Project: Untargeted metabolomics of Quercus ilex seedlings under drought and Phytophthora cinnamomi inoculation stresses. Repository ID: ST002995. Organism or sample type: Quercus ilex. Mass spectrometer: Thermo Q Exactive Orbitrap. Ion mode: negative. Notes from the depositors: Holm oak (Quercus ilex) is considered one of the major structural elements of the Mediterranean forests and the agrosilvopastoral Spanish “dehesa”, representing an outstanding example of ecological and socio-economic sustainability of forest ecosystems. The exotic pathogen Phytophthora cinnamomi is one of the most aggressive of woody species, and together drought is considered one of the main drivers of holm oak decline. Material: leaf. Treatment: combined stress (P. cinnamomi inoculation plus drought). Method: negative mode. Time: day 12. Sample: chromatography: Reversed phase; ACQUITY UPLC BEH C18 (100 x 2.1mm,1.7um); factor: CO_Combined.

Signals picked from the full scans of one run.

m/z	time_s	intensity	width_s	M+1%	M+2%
607.3226	607	8.4e5	2	39	-
112.9822	608	3.4e6	4	-	-
279.1634	608	1.2e6	3	12	-
379.1558	609	1.7e6	4	22	-
102.9567	609	1.3e6	2	-	-
112.9816	609	3.6e6	8	-	-
102.9319	609	1.3e6	172	-	-
91.0036	609	3.6e6	5	-	-
128.9496	610	1.1e6	103	-	-
647.3281	610	9.4e5	2	35	-
101.9337	610	4.2e6	5	-	-
611.2834	610	2.5e6	2	28	-
645.2582	610	2.1e6	2	42	17
679.2707	610	1.0e6	2	32	-
513.3071	610	9.2e5	2	32	-
695.2870	610	3.2e6	3	34	8
549.2834	610	1.9e6	2	27	28
99.9257	610	1.3e6	4	-	-
112.9816	611	3.5e6	7	-	-
116.9208	612	8.4e5	170	-	-
698.2897	612	8.1e5	2	34	-
630.3024	612	2.3e6	2	28	-
474.2625	613	5.4e6	2	24	5
542.2497	613	9.9e5	2	-	-
101.9337	613	4.2e6	2	-	-
527.2858	613	1.0e6	2	33	-
101.9337	614	4.3e6	3	-	-
102.9567	614	1.2e6	7	-	-
114.9897	614	2.3e6	5	-	-
91.0036	615	3.8e6	4	-	-
695.2868	615	3.7e6	2	33	7
791.3682	615	2.9e6	2	39	11
611.2834	615	2.6e6	2	29	8
645.2581	615	2.3e6	2	47	10
549.2833	615	2.1e6	2	26	30
679.2706	615	9.7e5	2	38	-
471.3476	615	9.1e5	2	27	-
513.3063	615	8.9e5	2	30	-
859.3557	615	8.2e5	3	49	19
277.2168	616	1.1e6	4	25	-
553.2628	616	4.9e6	4	27	8
478.3900	616	1.6e6	3	31	-
101.9337	617	4.2e6	3	-	-
299.2589	617	3.9e6	2	19	-
102.9567	617	1.4e6	32	-	-
110.9757	618	6.4e6	99	-	-
132.9233	618	8.0e5	144	-	-
112.9817	619	3.5e6	13	-	-
91.0036	619	3.2e6	2	-	-
564.3304	620	3.1e6	2	33	6
114.9896	620	2.2e6	15	-	-
101.9337	620	4.2e6	2	-	-
577.2684	620	4.0e6	2	31	6
593.2730	620	2.8e6	3	36	8
791.3681	620	2.6e6	2	42	13
279.1634	620	1.3e6	3	14	-
859.3556	620	1.0e6	2	43	-
476.2781	621	2.8e6	2	24	-
112.9896	622	3.1e6	5	-	-
112.9820	622	4.0e6	11	-	-
519.3687	623	1.9e6	3	36	-
377.1612	623	1.8e6	3	17	-
587.3562	623	1.2e6	3	42	-
529.1462	623	1.2e6	13	-	-
629.3152	624	3.4e6	2	31	9
112.9818	625	3.5e6	6	-	-
767.3681	625	2.7e6	2	37	9
564.3303	626	6.1e6	2	33	6
632.3178	626	1.1e6	2	34	-
476.2781	626	4.2e6	2	23	5
577.2685	626	2.7e6	3	32	-
393.1716	627	6.4e6	15	23	-
461.1591	627	2.4e6	15	23	-
379.1558	627	1.5e6	6	22	-
99.9257	627	1.2e6	16	-	-
279.1634	628	3.1e6	3	16	-
115.9205	628	6.8e6	219	-	-
112.9821	628	3.1e6	2	-	-
99.9257	628	1.2e6	2	-	-
101.9337	629	4.8e6	4	-	-
629.3153	629	3.9e6	2	34	9
131.9442	629	2.4e6	249	-	-
697.3024	629	9.6e5	2	49	-
101.9338	629	4.2e6	3	-	-
593.2730	630	1.8e6	3	26	-
487.2912	630	1.8e6	4	28	-
725.3962	630	1.4e6	2	34	-
519.3687	630	1.2e6	3	33	-
587.3563	630	8.7e5	2	37	-
767.3681	631	3.0e6	2	41	11
505.3018	631	2.4e6	2	32	-
835.3555	631	1.2e6	2	35	-
555.2783	631	8.6e5	3	29	-
112.9817	631	3.4e6	4	-	-
112.9817	632	3.7e6	6	-	-
421.1877	632	1.2e6	3	20	-
271.2279	633	7.9e5	2	16	-
851.5163	634	1.6e6	2	54	-
537.3277	634	2.3e6	2	29	-
725.3961	635	1.7e6	2	46	-
